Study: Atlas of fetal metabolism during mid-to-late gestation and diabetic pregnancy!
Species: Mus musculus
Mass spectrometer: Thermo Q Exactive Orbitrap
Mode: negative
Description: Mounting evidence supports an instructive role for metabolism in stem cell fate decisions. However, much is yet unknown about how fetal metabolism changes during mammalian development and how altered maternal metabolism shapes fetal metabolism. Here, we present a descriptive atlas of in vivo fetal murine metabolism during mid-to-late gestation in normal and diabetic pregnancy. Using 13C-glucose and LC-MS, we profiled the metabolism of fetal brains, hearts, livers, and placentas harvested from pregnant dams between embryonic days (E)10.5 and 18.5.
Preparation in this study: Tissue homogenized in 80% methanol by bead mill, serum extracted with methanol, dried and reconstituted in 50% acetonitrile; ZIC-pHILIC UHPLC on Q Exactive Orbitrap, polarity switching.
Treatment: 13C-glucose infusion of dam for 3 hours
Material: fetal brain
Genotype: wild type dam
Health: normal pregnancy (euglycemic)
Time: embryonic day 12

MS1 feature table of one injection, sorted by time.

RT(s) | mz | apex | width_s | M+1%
1140 | 430.737 | 9.5e4 | 52 | -
1140 | 172.915 | 8.7e4 | 97 | -
1140 | 160.969 | 8.5e4 | 24 | -
1140 | 400.813 | 8.1e4 | 24 | -
1140 | 98.947 | 7.7e4 | 27 | -
1140 | 498.706 | 7.5e4 | 45 | -
1140 | 301.826 | 7.4e4 | 24 | -
1140 | 174.922 | 7.2e4 | 31 | -
1140 | 160.954 | 6.9e4 | 35 | -
1140 | 198.933 | 6.3e4 | 24 | -
1140 | 538.725 | 6.1e4 | 52 | -
1140 | 116.976 | 5.6e4 | 31 | -
1140 | 266.009 | 5.6e4 | 94 | -
1140 | 236.872 | 5.4e4 | 21 | -
1140 | 198.913 | 5.3e4 | 28 | -
1140 | 159.963 | 4.8e4 | 34 | -
1140 | 636.682 | 4.8e4 | 59 | -
1140 | 150.958 | 4.7e4 | 59 | -
1140 | 182.908 | 4.4e4 | 28 | -
1140 | 340.811 | 4.4e4 | 24 | -
1140 | 198.894 | 4.0e4 | 31 | -
1140 | 130.973 | 4.0e4 | 35 | -
1140 | 634.619 | 3.8e4 | 52 | -
1140 | 116.949 | 3.7e4 | 49 | -
1140 | 612.637 | 3.6e4 | 55 | -
1140 | 238.883 | 3.5e4 | 28 | -
1140 | 406.821 | 3.3e4 | 24 | -
1140 | 622.706 | 3.1e4 | 35 | -
1140 | 176.937 | 3.1e4 | 35 | -
1140 | 296.822 | 2.8e4 | 17 | -
1140 | 598.726 | 2.8e4 | 28 | -
1140 | 818.556 | 2.8e4 | 28 | -
1140 | 378.767 | 2.8e4 | 25 | -
1140 | 508.730 | 2.6e4 | 31 | -
1140 | 158.968 | 2.6e4 | 21 | -
1140 | 280.848 | 2.6e4 | 17 | -
1140 | 500.744 | 2.6e4 | 24 | -
1140 | 115.015 | 2.4e4 | 38 | -
1140 | 95.994 | 2.3e4 | 35 | -
1140 | 614.635 | 2.2e4 | 49 | -
1140 | 244.891 | 2.2e4 | 24 | -
1140 | 627.663 | 2.1e4 | 42 | -
1140 | 516.717 | 2.0e4 | 49 | -
1140 | 682.644 | 2.0e4 | 38 | -
1140 | 150.945 | 1.8e4 | 45 | -
1140 | 820.555 | 1.8e4 | 21 | -
1140 | 240.862 | 1.7e4 | 17 | -
1143 | 116.962 | 1.6e5 | 25 | -
1143 | 194.947 | 8.4e4 | 62 | -
1143 | 512.682 | 7.2e4 | 55 | -
1143 | 116.964 | 6.1e4 | 28 | -
1143 | 116.974 | 5.0e4 | 38 | -
1143 | 72.962 | 4.7e4 | 41 | -
1143 | 576.680 | 3.2e4 | 49 | -
1143 | 134.924 | 3.0e4 | 38 | -
1143 | 660.662 | 3.0e4 | 48 | -
1143 | 734.575 | 2.4e4 | 52 | -
1143 | 742.645 | 2.3e4 | 21 | -
1143 | 569.698 | 2.1e4 | 38 | -
1143 | 256.894 | 1.5e4 | 66 | -
1147 | 116.945 | 1.9e5 | 17 | -
1147 | 156.938 | 7.6e4 | 97 | -
1147 | 160.927 | 5.7e4 | 41 | -
1147 | 674.637 | 4.4e4 | 52 | -
1147 | 198.875 | 3.8e4 | 24 | -
1147 | 116.968 | 3.6e4 | 21 | -
1147 | 154.893 | 3.0e4 | 28 | -
1147 | 222.019 | 3.0e4 | 87 | -
1147 | 236.822 | 2.6e4 | 31 | -
1147 | 74.972 | 2.2e4 | 38 | -
1147 | 780.601 | 1.9e4 | 42 | -
1147 | 567.694 | 1.9e4 | 45 | -
1150 | 182.937 | 6.2e4 | 83 | -
1150 | 116.966 | 6.1e4 | 24 | -
1150 | 698.618 | 2.8e4 | 49 | -
1150 | 796.576 | 2.7e4 | 32 | -
1150 | 578.684 | 2.4e4 | 48 | -
1150 | 577.686 | 2.3e4 | 38 | -
1150 | 509.729 | 2.1e4 | 38 | -
1150 | 894.468 | 1.7e4 | 32 | -
1150 | 585.672 | 1.6e4 | 31 | -
1150 | 659.664 | 1.4e4 | 14 | -
1150 | 608.686 | 1.4e4 | 24 | -
1154 | 125.958 | 1.8e4 | 59 | -
1154 | 616.673 | 1.6e4 | 35 | -
1157 | 758.619 | 2.4e4 | 49 | -
1161 | 182.954 | 5.6e4 | 35 | -
1161 | 182.944 | 1.7e4 | 17 | -
1161 | 118.007 | 1.3e4 | 205 | -
1161 | 94.969 | 1.3e4 | 87 | -
1164 | 712.593 | 1.9e4 | 45 | -
1164 | 540.724 | 9.6e3 | 21 | -
1164 | 91.029 | 9.4e3 | 73 | -
1168 | 161.943 | 1.2e4 | 38 | -
1168 | 358.837 | 9.5e3 | 24 | -
1175 | 534.707 | 1.4e4 | 21 | -
1175 | 436.786 | 1.1e4 | 24 | -
1175 | 316.847 | 9.9e3 | 17 | -
1178 | 182.935 | 6.2e4 | 87 | -
1178 | 116.971 | 5.3e4 | 27 | -
1178 | 370.803 | 1.3e4 | 31 | -
1181 | 294.850 | 2.8e4 | 38 | -
1181 | 396.793 | 1.8e4 | 45 | -
1181 | 496.751 | 1.3e4 | 38 | -
1181 | 354.817 | 1.0e4 | 24 | -
1185 | 272.836 | 1.9e4 | 35 | -
1185 | 392.771 | 1.4e4 | 35 | -
1188 | 314.849 | 3.6e4 | 45 | -
1188 | 498.733 | 1.8e4 | 35 | -
1188 | 365.965 | 1.6e4 | 42 | -
1188 | 182.947 | 1.4e4 | 52 | -
1188 | 403.920 | 1.4e4 | 31 | -
1188 | 518.732 | 1.2e4 | 31 | -
1188 | 303.965 | 1.2e4 | 38 | -
1188 | 240.881 | 9.8e3 | 27 | -
1188 | 362.819 | 9.4e3 | 17 | -
1192 | 254.861 | 4.2e4 | 48 | -
1192 | 376.797 | 2.4e4 | 35 | -
1192 | 380.820 | 2.1e4 | 38 | -
1192 | 336.807 | 1.9e4 | 38 | -
1192 | 442.766 | 1.8e4 | 31 | -
1192 | 482.759 | 1.3e4 | 38 | -
1192 | 458.740 | 1.0e4 | 14 | -
1192 | 348.837 | 9.9e3 | 21 | -
1192 | 269.053 | 9.8e3 | 31 | -
1192 | 270.847 | 9.8e3 | 27 | -
1192 | 387.946 | 9.6e3 | 21 | -
1192 | 458.797 | 9.4e3 | 48 | -
1195 | 298.875 | 4.0e4 | 31 | -
1195 | 256.862 | 1.9e4 | 24 | -
1195 | 266.891 | 1.6e4 | 28 | -
1195 | 332.864 | 1.4e4 | 32 | -
1195 | 343.957 | 1.3e4 | 25 | -
1195 | 324.854 | 1.2e4 | 24 | -
1195 | 426.806 | 1.2e4 | 17 | -
1195 | 103.997 | 1.1e4 | 184 | -
1195 | 384.814 | 1.1e4 | 14 | -
1199 | 326.849 | 7.4e4 | 31 | -
1199 | 210.924 | 5.4e4 | 35 | -
1199 | 216.929 | 5.0e4 | 35 | -
1199 | 278.876 | 4.2e4 | 28 | -
1199 | 360.823 | 3.2e4 | 31 | -
1199 | 222.909 | 3.0e4 | 31 | -
1199 | 448.787 | 2.3e4 | 24 | -
1199 | 320.832 | 2.1e4 | 31 | -
1199 | 426.793 | 2.0e4 | 24 | -
1199 | 364.846 | 1.5e4 | 35 | -
1199 | 338.843 | 1.3e4 | 24 | -
1199 | 328.847 | 1.1e4 | 31 | -
1199 | 280.874 | 1.1e4 | 28 | -
1199 | 466.785 | 9.8e3 | 21 | -
1202 | 344.849 | 3.1e4 | 42 | -
1202 | 366.842 | 3.0e4 | 25 | -
1202 | 206.910 | 2.0e4 | 49 | -
1202 | 178.932 | 1.5e4 | 28 | -
1202 | 240.920 | 1.4e4 | 42 | -
1202 | 287.991 | 1.4e4 | 46 | -
1202 | 306.001 | 1.4e4 | 46 | -
1202 | 409.928 | 1.4e4 | 25 | -
1202 | 292.873 | 1.2e4 | 38 | -
1202 | 296.854 | 9.6e3 | 18 | -
1206 | 182.954 | 5.6e4 | 177 | -
1206 | 182.954 | 5.1e4 | 101 | -
1206 | 238.887 | 4.8e4 | 46 | -
1206 | 270.892 | 4.2e4 | 39 | -
1206 | 282.901 | 3.2e4 | 39 | -
1206 | 250.917 | 2.5e4 | 45 | -
1206 | 143.914 | 1.7e4 | 28 | -
1206 | 432.813 | 1.5e4 | 28 | -
1206 | 240.888 | 1.4e4 | 39 | -
1206 | 310.884 | 1.3e4 | 32 | -
1206 | 196.930 | 1.3e4 | 39 | -
1206 | 410.820 | 1.2e4 | 28 | -
1206 | 192.914 | 1.1e4 | 42 | -
1206 | 187.932 | 1.0e4 | 39 | -
1206 | 246.902 | 9.5e3 | 35 | -
1209 | 244.904 | 1.1e5 | 46 | -
1209 | 310.876 | 4.1e4 | 66 | -
1209 | 174.916 | 1.8e4 | 49 | -
1209 | 370.850 | 1.7e4 | 56 | -
1209 | 304.859 | 1.6e4 | 39 | -
1209 | 322.869 | 1.2e4 | 49 | -
1213 | 328.876 | 2.3e4 | 173 | -
1213 | 327.983 | 1.9e4 | 46 | -
1213 | 350.868 | 1.8e4 | 45 | -
1213 | 330.858 | 1.3e4 | 63 | -
1213 | 392.831 | 1.2e4 | 80 | -
1213 | 393.954 | 1.1e4 | 73 | -
1213 | 348.871 | 1.0e4 | 32 | -
1216 | 288.894 | 2.3e4 | 170 | -
1216 | 183.027 | 1.3e4 | 49 | -
1216 | 178.901 | 1.3e4 | 214 | -
1216 | 166.060 | 9.8e3 | 45 | -
1227 | 182.945 | 1.9e4 | 21 | -
1230 | 120.970 | 1.7e5 | 480 | -
1230 | 200.956 | 6.9e4 | 160 | -
1230 | 266.928 | 2.7e4 | 160 | -
1230 | 260.922 | 1.1e4 | 153 | -
1234 | 184.966 | 1.1e5 | 207 | -
1234 | 300.915 | 1.6e4 | 156 | -
1237 | 224.914 | 1.8e4 | 173 | -
1237 | 138.981 | 1.2e4 | 214 | -
1241 | 78.957 | 1.9e4 | 256 | -
1241 | 123.945 | 1.9e4 | 31 | -
1241 | 505.985 | 1.0e4 | 221 | -
1244 | 183.030 | 1.5e4 | 38 | -
1248 | 182.896 | 2.7e4 | 73 | -
1248 | 296.881 | 1.6e4 | 180 | -
1248 | 171.958 | 1.3e4 | 129 | -
1251 | 140.976 | 8.8e4 | 190 | -
1251 | 166.956 | 6.4e4 | 190 | -
1251 | 184.986 | 2.0e4 | 80 | -
1255 | 182.930 | 4.4e4 | 56 | -
1255 | 276.925 | 1.4e4 | 160 | -
1255 | 154.945 | 1.3e4 | 101 | -
1258 | 122.966 | 1.9e5 | 190 | -
1262 | 182.980 | 2.3e4 | 32 | -
1262 | 184.951 | 1.8e4 | 104 | -
1265 | 194.951 | 1.1e5 | 163 | -
1265 | 183.028 | 2.6e4 | 21 | -
1265 | 118.950 | 1.9e4 | 177 | -
1265 | 460.840 | 1.0e4 | 159 | -
1269 | 234.943 | 3.9e4 | 163 | -
1269 | 166.060 | 1.2e4 | 59 | -
1269 | 394.857 | 1.1e4 | 146 | -
1272 | 134.984 | 7.0e4 | 163 | -
1272 | 294.910 | 4.0e4 | 170 | -
1272 | 176.940 | 2.5e4 | 159 | -
1275 | 316.891 | 1.5e4 | 173 | -
1275 | 96.958 | 1.2e4 | 197 | -
1275 | 370.891 | 1.1e4 | 142 | -
1275 | 234.924 | 1.0e4 | 104 | -
1279 | 224.946 | 1.3e4 | 153 | -
1279 | 328.886 | 1.2e4 | 132 | -
1279 | 232.935 | 9.5e3 | 176 | -
1286 | 251.946 | 2.2e4 | 179 | -
1293 | 264.907 | 9.6e3 | 111 | -
1297 | 168.959 | 4.0e4 | 153 | -
1297 | 178.974 | 2.6e4 | 160 | -
1297 | 234.931 | 1.7e4 | 159 | -
1297 | 141.965 | 1.7e4 | 163 | -
1297 | 166.060 | 1.2e4 | 21 | -
1300 | 254.918 | 1.3e5 | 179 | -
1300 | 189.957 | 1.3e4 | 153 | -
1300 | 192.918 | 1.2e4 | 149 | -
1300 | 208.952 | 1.2e4 | 146 | -
1303 | 158.942 | 2.3e4 | 176 | -
1303 | 352.892 | 1.3e4 | 156 | -
1307 | 255.917 | 1.5e4 | 176 | -
1307 | 75.993 | 1.2e4 | 174 | -
1307 | 245.976 | 9.7e3 | 207 | -
1307 | 342.871 | 9.7e3 | 146 | -
1310 | 182.936 | 6.0e4 | 62 | -
1310 | 192.974 | 2.4e4 | 153 | -
1310 | 160.963 | 2.0e4 | 167 | -
1310 | 194.963 | 2.0e4 | 149 | -
1310 | 136.960 | 1.4e4 | 179 | -
1310 | 272.915 | 1.1e4 | 111 | -
1314 | 182.987 | 5.5e4 | 31 | -
1314 | 154.970 | 3.8e4 | 156 | -
1314 | 158.974 | 2.7e4 | 159 | -
1314 | 252.942 | 2.3e4 | 166 | -
1314 | 300.903 | 1.4e4 | 153 | -
1314 | 182.998 | 1.2e4 | 38 | -
1321 | 172.968 | 2.2e5 | 180 | -
1321 | 250.946 | 2.0e5 | 176 | -
1321 | 152.982 | 3.2e4 | 156 | -
1321 | 212.949 | 2.4e4 | 149 | -
1321 | 276.900 | 1.9e4 | 166 | -
1321 | 166.060 | 1.4e4 | 27 | -
1321 | 388.851 | 1.2e4 | 177 | -
1324 | 74.992 | 7.5e4 | 194 | -
1324 | 256.914 | 1.0e4 | 166 | -
1331 | 232.948 | 2.0e4 | 149 | -
1331 | 254.929 | 2.0e4 | 146 | -
1331 | 97.039 | 1.7e4 | 165 | -
1331 | 76.990 | 1.6e4 | 187 | -
1331 | 126.029 | 1.3e4 | 299 | -
1334 | 176.934 | 4.9e4 | 170 | -
1334 | 182.938 | 2.7e4 | 34 | -
1334 | 288.069 | 1.8e4 | 160 | -
1334 | 198.948 | 1.5e4 | 163 | -
1334 | 258.946 | 1.4e4 | 153 | -
1338 | 154.958 | 5.2e4 | 177 | -
1338 | 112.934 | 1.1e4 | 160 | -
1338 | 268.919 | 1.1e4 | 146 | -
1338 | 284.047 | 1.0e4 | 162 | -
1338 | 234.956 | 9.6e3 | 146 | -
1341 | 90.970 | 2.1e5 | 187 | -
1341 | 148.050 | 2.4e4 | 62 | -
1341 | 122.034 | 2.3e4 | 58 | -
1341 | 292.915 | 1.7e4 | 146 | -
1341 | 173.968 | 1.3e4 | 149 | -
1341 | 123.018 | 1.2e4 | 190 | -
1341 | 92.024 | 1.1e4 | 121 | -
1341 | 354.040 | 1.1e4 | 146 | -
1341 | 124.039 | 1.0e4 | 403 | -
1341 | 129.037 | 9.6e3 | 242 | -
1345 | 121.039 | 2.6e4 | 239 | -
1345 | 134.034 | 2.2e4 | 79 | -
1345 | 127.049 | 1.9e4 | 218 | -
1345 | 114.018 | 1.9e4 | 138 | -
1345 | 312.908 | 1.7e4 | 139 | -
1345 | 107.023 | 1.7e4 | 62 | -
1345 | 124.050 | 1.5e4 | 55 | -
1345 | 190.917 | 1.4e4 | 135 | -
1345 | 152.045 | 1.3e4 | 89 | -
1345 | 107.034 | 1.1e4 | 124 | -
1345 | 139.049 | 1.1e4 | 152 | -
1348 | 134.959 | 4.5e4 | 184 | -
1348 | 372.874 | 1.4e4 | 166 | -
1352 | 214.932 | 1.8e4 | 142 | -
1352 | 110.034 | 1.7e4 | 107 | -
1352 | 198.916 | 1.0e4 | 142 | -
1352 | 100.002 | 9.7e3 | 217 | -
1355 | 114.950 | 4.3e4 | 197 | -
1355 | 132.982 | 2.8e4 | 135 | -
1355 | 113.034 | 2.4e4 | 134 | -
1355 | 172.975 | 2.3e4 | 146 | -
1355 | 188.953 | 2.1e4 | 146 | -
1355 | 256.889 | 1.7e4 | 125 | -
1355 | 206.936 | 1.3e4 | 163 | -
1355 | 138.029 | 1.0e4 | 73 | -
1355 | 240.021 | 1.0e4 | 145 | -
1355 | 152.969 | 9.7e3 | 132 | -
1358 | 156.941 | 1.8e5 | 163 | -
1358 | 140.964 | 1.4e5 | 163 | -
1358 | 180.956 | 1.2e5 | 163 | 12
1358 | 222.913 | 1.0e5 | 159 | -
1358 | 246.928 | 7.1e4 | 159 | -
1358 | 109.039 | 6.8e4 | 65 | -
1358 | 83.023 | 5.0e4 | 58 | -
1358 | 268.070 | 3.5e4 | 152 | -
1358 | 136.050 | 3.5e4 | 62 | -
1358 | 148.960 | 3.4e4 | 139 | -
1358 | 125.034 | 3.3e4 | 65 | -
1358 | 280.904 | 2.5e4 | 149 | -
1358 | 142.961 | 2.2e4 | 159 | -
1358 | 290.015 | 2.2e4 | 110 | -
1358 | 305.992 | 2.2e4 | 138 | -
1358 | 132.055 | 2.0e4 | 124 | -
1358 | 312.900 | 2.0e4 | 159 | -
1358 | 238.947 | 1.9e4 | 152 | -
1358 | 306.895 | 1.7e4 | 162 | -
1358 | 95.023 | 1.7e4 | 121 | -
1358 | 108.018 | 1.7e4 | 59 | -
1358 | 99.018 | 1.5e4 | 103 | -
1358 | 140.045 | 1.4e4 | 62 | -
1358 | 175.060 | 1.3e4 | 72 | -
1358 | 82.028 | 1.2e4 | 190 | -
1358 | 248.926 | 1.1e4 | 159 | -
1358 | 346.875 | 1.0e4 | 135 | -
1358 | 371.963 | 9.9e3 | 132 | -
1358 | 118.039 | 9.4e3 | 163 | -
1362 | 106.039 | 9.0e4 | 134 | -
1362 | 206.948 | 6.5e4 | 186 | -
1362 | 262.906 | 2.7e4 | 142 | -
1362 | 334.893 | 1.5e4 | 172 | -
1362 | 272.921 | 1.2e4 | 37 | -
1362 | 105.044 | 1.1e4 | 100 | -
1362 | 150.065 | 1.1e4 | 62 | -
1362 | 120.055 | 1.1e4 | 72 | -
1362 | 138.065 | 1.0e4 | 55 | -
1362 | 411.956 | 9.8e3 | 14 | -
1365 | 188.937 | 1.5e5 | 186 | -
1365 | 228.930 | 1.1e5 | 179 | -
1365 | 162.958 | 4.2e4 | 176 | -
1365 | 294.902 | 3.4e4 | 37 | -
1365 | 312.912 | 1.3e4 | 20 | -
1369 | 354.876 | 4.5e4 | 179 | 17
1369 | 376.858 | 2.5e4 | 183 | -
1372 | 325.182 | 2.2e5 | 23 | 21
1372 | 328.923 | 1.5e5 | 172 | 17
1372 | 314.884 | 7.9e4 | 165 | -
1372 | 339.198 | 6.9e4 | 23 | 23
1372 | 182.938 | 5.2e4 | 33 | -
1372 | 195.904 | 3.2e4 | 27 | -
1372 | 221.153 | 2.5e4 | 23 | -
1372 | 377.981 | 2.5e4 | 40 | -
1372 | 336.866 | 2.4e4 | 54 | -
1372 | 182.946 | 2.2e4 | 17 | -
1372 | 148.951 | 1.5e4 | 17 | -
1372 | 166.045 | 1.5e4 | 41 | -
1372 | 114.932 | 1.3e4 | 17 | -
1372 | 315.883 | 1.3e4 | 183 | -
1372 | 436.824 | 1.2e4 | 30 | -
1372 | 355.999 | 1.2e4 | 51 | -
1372 | 94.976 | 1.1e4 | 127 | -
1375 | 490.871 | 1.4e5 | 17 | -
1375 | 297.151 | 9.9e4 | 23 | 16
1375 | 492.868 | 9.8e4 | 17 | -
1375 | 406.900 | 9.4e4 | 30 | 27
1375 | 488.874 | 6.7e4 | 17 | -
1375 | 235.120 | 6.5e4 | 23 | 12
1375 | 182.990 | 6.3e4 | 30 | -
1375 | 173.956 | 6.2e4 | 33 | -
1375 | 312.009 | 6.1e4 | 51 | -
1375 | 182.956 | 6.0e4 | 73 | -
1375 | 494.865 | 4.9e4 | 17 | -
1375 | 117.927 | 3.7e4 | 20 | -
